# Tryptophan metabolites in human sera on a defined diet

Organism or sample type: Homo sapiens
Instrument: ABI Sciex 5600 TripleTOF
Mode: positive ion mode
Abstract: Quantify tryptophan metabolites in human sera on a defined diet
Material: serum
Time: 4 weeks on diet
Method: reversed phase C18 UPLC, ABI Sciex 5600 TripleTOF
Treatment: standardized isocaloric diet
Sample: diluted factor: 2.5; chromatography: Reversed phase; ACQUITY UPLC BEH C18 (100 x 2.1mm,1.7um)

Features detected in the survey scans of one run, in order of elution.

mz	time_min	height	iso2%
354.254	17.10	1.1e3	-
478.385	17.10	1.1e3	-
122.107	17.10	9.1e2	-
113.142	17.10	9.0e2	-
371.358	17.10	8.6e2	-
429.370	17.10	8.4e2	-
167.050	17.10	8.3e2	-
54.012	17.17	6.7e3	1
281.422	17.44	2.9e3	-
283.798	17.44	9.2e2	-
282.310	17.48	2.4e5	4
265.281	17.52	9.0e3	-
247.268	17.52	3.3e3	-
255.260	17.56	1.1e4	-
237.247	17.56	1.1e4	-
269.256	17.56	7.5e3	-
219.234	17.56	4.9e3	-
304.295	17.56	3.1e3	-
163.165	17.56	1.0e3	-
399.310	17.56	9.5e2	-
54.012	17.63	5.8e3	-
313.309	17.71	1.8e3	-
331.321	17.71	8.4e2	-
56.053	17.75	1.2e3	-
282.310	17.79	1.3e5	-
284.316	17.79	4.3e3	-
265.281	17.83	5.7e3	4
281.422	17.83	2.3e3	-
247.268	17.83	2.0e3	-
304.295	17.83	1.7e3	-
343.328	17.83	9.0e2	-
283.313	17.94	4.8e4	-
305.282	17.98	9.8e3	3
287.269	17.98	1.2e3	-
177.145	18.09	1.0e3	-
343.326	18.36	3.1e3	-
398.809	18.36	1.7e3	-
370.399	18.36	1.6e3	-
271.311	18.36	1.1e3	-
353.341	18.36	9.2e2	-
324.363	18.36	8.8e2	-
357.342	18.40	3.7e3	-
270.309	18.40	2.5e3	-
245.253	18.40	2.3e3	-
339.329	18.40	2.0e3	-
265.280	18.40	1.4e3	-
379.327	18.40	8.9e2	-
263.266	18.44	1.3e4	-
281.279	18.44	1.3e4	-
56.052	18.55	1.1e3	-
331.301	18.59	2.7e3	-
60.048	18.71	1.1e3	-
478.387	18.75	1.0e3	-
369.395	18.98	3.5e3	-
408.357	19.05	3.2e3	-
342.318	19.09	3.5e3	-
228.220	19.09	3.1e3	-
226.204	19.09	2.5e3	-
209.176	19.09	1.0e3	-
370.302	19.17	9.3e2	-
